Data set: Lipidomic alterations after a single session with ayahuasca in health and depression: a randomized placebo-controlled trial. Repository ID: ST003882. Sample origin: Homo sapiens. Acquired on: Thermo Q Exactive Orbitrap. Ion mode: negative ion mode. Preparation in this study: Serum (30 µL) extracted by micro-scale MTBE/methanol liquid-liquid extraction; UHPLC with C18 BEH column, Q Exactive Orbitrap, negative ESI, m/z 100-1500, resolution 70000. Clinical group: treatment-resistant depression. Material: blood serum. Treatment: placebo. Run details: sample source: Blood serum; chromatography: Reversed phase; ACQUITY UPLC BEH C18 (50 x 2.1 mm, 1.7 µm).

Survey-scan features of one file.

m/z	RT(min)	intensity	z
531.000	13.35	5.5e5	-
192.959	13.37	7.1e6	1
127.001	13.37	3.1e6	-
352.929	13.37	1.3e6	-
381.009	13.38	1.1e7	-
448.997	13.38	1.1e6	-
178.978	13.38	4.9e5	-
202.987	13.39	1.0e7	-
284.991	13.39	3.2e6	1
366.993	13.39	2.1e6	-
478.985	13.39	5.9e5	-
352.945	13.39	5.7e5	-
236.992	13.40	2.6e6	1
360.977	13.40	2.5e6	-
187.010	13.40	1.6e6	1
524.983	13.40	1.3e6	-
269.013	13.40	6.8e5	-
394.982	13.40	6.0e5	1
434.932	13.40	5.3e5	-
477.986	13.40	5.3e5	-
442.980	13.42	1.6e6	-
344.999	13.42	9.5e5	-
606.986	13.42	7.0e5	-
314.980	13.42	5.4e5	-
350.948	13.43	1.5e6	-
176.981	13.43	1.0e6	-
447.035	13.43	7.3e5	1
459.970	13.43	6.4e5	-
203.991	13.43	6.2e5	-
283.029	13.44	5.9e6	1
365.032	13.44	1.5e6	-
432.951	13.44	1.1e6	-
568.948	13.44	9.7e5	-
377.967	13.44	8.6e5	-
703.005	13.44	8.3e5	1
682.972	13.44	4.9e5	-
299.006	13.45	3.1e7	1
456.996	13.45	1.3e7	1
621.002	13.45	2.5e6	-
476.984	13.45	1.6e6	-
254.949	13.45	9.6e5	-
574.951	13.45	7.2e5	1
270.926	13.45	5.2e5	-
443.015	13.45	4.9e5	-
538.999	13.46	5.9e6	1
216.994	13.46	1.2e6	-
460.989	13.46	7.6e5	-
514.954	13.46	6.8e5	-
396.983	13.46	6.6e5	-
217.087	13.46	5.7e5	-
605.024	13.46	5.1e5	-
201.026	13.48	3.7e7	1
523.021	13.48	1.5e6	1
378.985	13.48	1.4e6	1
379.004	13.48	6.1e5	-
334.970	13.48	5.9e5	-
600.969	13.48	5.7e5	-
217.003	13.49	2.2e8	1
374.992	13.49	3.4e7	1
359.015	13.49	1.2e7	1
614.985	13.49	5.3e6	1
220.996	13.49	5.1e6	-
441.018	13.49	3.4e6	1
696.988	13.49	2.3e6	1
599.007	13.49	1.6e6	1
778.991	13.49	7.3e5	1
536.974	13.49	5.1e5	-
532.981	13.50	5.7e6	1
517.004	13.50	2.8e6	1
772.974	13.50	1.1e6	1
302.999	13.50	6.9e5	-
674.993	13.50	6.2e5	-
681.010	13.50	5.8e5	1
756.996	13.50	5.4e5	-
854.977	13.50	5.0e5	-
690.971	13.52	1.2e6	-
501.027	13.52	6.6e5	-
216.919	13.54	6.7e5	-
217.014	13.55	1.5e6	-
217.012	13.55	1.1e6	-
219.007	13.56	2.3e6	-
343.037	13.56	9.5e5	1
216.989	13.57	5.0e5	-
686.569	13.60	9.0e5	1
659.550	13.60	6.5e5	1
540.321	13.61	8.8e5	-
775.614	13.61	8.4e5	1
513.302	13.61	7.4e5	-
134.865	13.65	9.2e5	-
132.868	13.66	1.4e6	-
778.587	13.66	1.0e6	1
540.322	13.72	1.3e6	-
778.588	13.72	7.5e5	-
513.302	13.72	6.7e5	-
538.349	13.72	6.5e5	-
276.931	13.77	8.8e5	-
194.928	13.77	8.5e5	-
200.945	13.77	6.0e5	-
254.949	13.78	8.3e5	-
146.966	13.83	1.4e7	-
